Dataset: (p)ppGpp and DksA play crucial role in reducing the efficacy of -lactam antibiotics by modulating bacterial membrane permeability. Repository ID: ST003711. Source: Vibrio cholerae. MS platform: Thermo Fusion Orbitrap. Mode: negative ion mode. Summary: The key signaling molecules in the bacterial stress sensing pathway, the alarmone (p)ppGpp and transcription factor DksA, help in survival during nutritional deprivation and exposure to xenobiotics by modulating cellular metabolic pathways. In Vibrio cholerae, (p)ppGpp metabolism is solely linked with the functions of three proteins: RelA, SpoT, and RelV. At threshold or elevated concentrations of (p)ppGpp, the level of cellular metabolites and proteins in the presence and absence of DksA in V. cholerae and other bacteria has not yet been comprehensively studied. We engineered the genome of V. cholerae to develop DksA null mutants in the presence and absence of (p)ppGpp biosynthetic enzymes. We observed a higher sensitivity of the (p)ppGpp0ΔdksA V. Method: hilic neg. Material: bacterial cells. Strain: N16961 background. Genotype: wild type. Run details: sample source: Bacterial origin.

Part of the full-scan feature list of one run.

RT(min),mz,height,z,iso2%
3.83,96.9219,1.1e4,-,-
3.83,986.1111,1.0e4,-,-
3.83,335.8813,9.4e3,-,-
3.83,299.9045,8.9e3,-,-
3.83,188.0158,7.4e3,-,-
3.83,376.7993,7.2e3,-,-
3.83,319.9073,6.4e3,-,-
3.83,143.9155,6.4e3,-,-
3.83,171.9468,6.2e3,-,-
3.83,187.1088,5.4e3,-,-
3.83,111.0086,4.8e3,-,-
3.86,162.9398,1.8e4,-,-
3.86,240.7932,1.5e4,-,-
3.86,150.0018,1.2e4,-,-
3.86,468.5826,1.2e4,-,-
3.86,223.9748,1.1e4,-,-
3.86,285.7834,1.0e4,-,-
3.86,990.1059,9.2e3,-,-
3.86,229.0485,7.1e3,-,-
3.86,350.7964,6.5e3,-,-
3.86,992.1027,6.1e3,-,-
3.86,171.0298,5.9e3,-,-
3.86,259.9515,5.6e3,-,-
3.86,159.1026,5.2e3,-,-
3.86,93.0092,4.7e3,-,-
3.89,690.3807,1.8e4,-,-
3.89,151.0454,1.2e4,-,-
3.89,133.0154,1.1e4,-,-
3.89,234.0036,7.0e3,-,-
3.89,120.9287,6.8e3,-,-
3.89,173.0042,6.3e3,-,-
3.89,102.0640,5.7e3,-,-
3.89,125.0355,5.6e3,-,-
3.89,302.7463,5.1e3,-,-
3.89,132.9542,4.6e3,-,-
3.92,466.5852,2.1e4,-,-
3.92,410.6242,1.9e4,-,-
3.92,130.9573,1.3e4,-,-
3.92,145.9496,9.1e3,-,-
3.92,135.0504,9.1e3,-,-
3.92,444.2468,7.3e3,-,-
3.92,166.8363,7.2e3,-,-
3.92,384.8308,7.2e3,-,-
3.92,209.8535,5.9e3,-,-
3.92,768.3076,5.7e3,-,-
3.92,581.5142,5.5e3,-,-
3.95,300.8693,1.6e4,-,-
3.95,616.4480,1.4e4,-,-
3.95,310.8982,9.4e3,-,-
3.95,302.8668,8.3e3,-,-
3.95,710.3492,6.5e3,-,-
3.95,154.0369,6.4e3,-,-
3.95,240.9524,6.3e3,-,-
3.95,358.7388,5.6e3,-,-
3.95,288.8512,5.2e3,-,-
3.95,348.7991,4.9e3,-,-
3.98,480.5622,2.6e4,-,-
3.98,314.7259,2.2e4,-,-
3.98,706.3547,1.5e4,-,-
3.98,988.1085,1.2e4,-,-
3.98,292.8378,1.2e4,-,-
3.98,507.5812,9.2e3,-,-
3.98,213.8798,8.5e3,-,-
3.98,266.0897,7.4e3,-,-
3.98,672.4101,7.4e3,-,-
3.98,524.5442,6.8e3,-,-
3.98,160.9354,6.8e3,-,-
3.98,782.2845,6.5e3,-,-
3.98,252.8192,6.0e3,-,-
3.98,276.8640,6.0e3,-,-
3.98,190.8611,6.0e3,-,-
3.98,129.9756,5.7e3,-,-
4.01,146.9658,2.7e4,-,-
4.01,221.0668,8.3e3,-,-
4.01,168.8575,7.3e3,-,-
4.01,500.6591,6.7e3,-,-
4.01,253.8270,6.5e3,-,-
4.01,552.4978,6.3e3,-,-
4.01,326.7518,6.1e3,-,-
4.01,636.4167,5.5e3,-,-
4.01,585.5084,5.5e3,-,-
4.01,159.9653,5.0e3,-,-
4.01,185.0819,4.7e3,-,-
4.04,330.6998,4.2e4,-,-
4.04,120.9276,3.1e4,-,-
4.04,102.9567,2.8e4,-,-
4.04,408.6269,2.7e4,-,-
4.04,336.6915,2.5e4,-,-
4.04,259.8163,2.2e4,-,-
4.04,630.4248,1.6e4,-,-
4.04,99.9256,1.6e4,-,-
4.04,560.4866,1.1e4,-,-
4.04,327.0948,8.4e3,-,-
4.04,972.1343,7.9e3,-,-
4.04,762.3164,6.6e3,-,-
4.04,453.2286,6.2e3,-,-
4.04,158.8466,5.8e3,-,-
4.04,329.1833,5.5e3,-,-
4.04,144.0664,5.4e3,-,-
4.04,715.4028,5.3e3,-,-
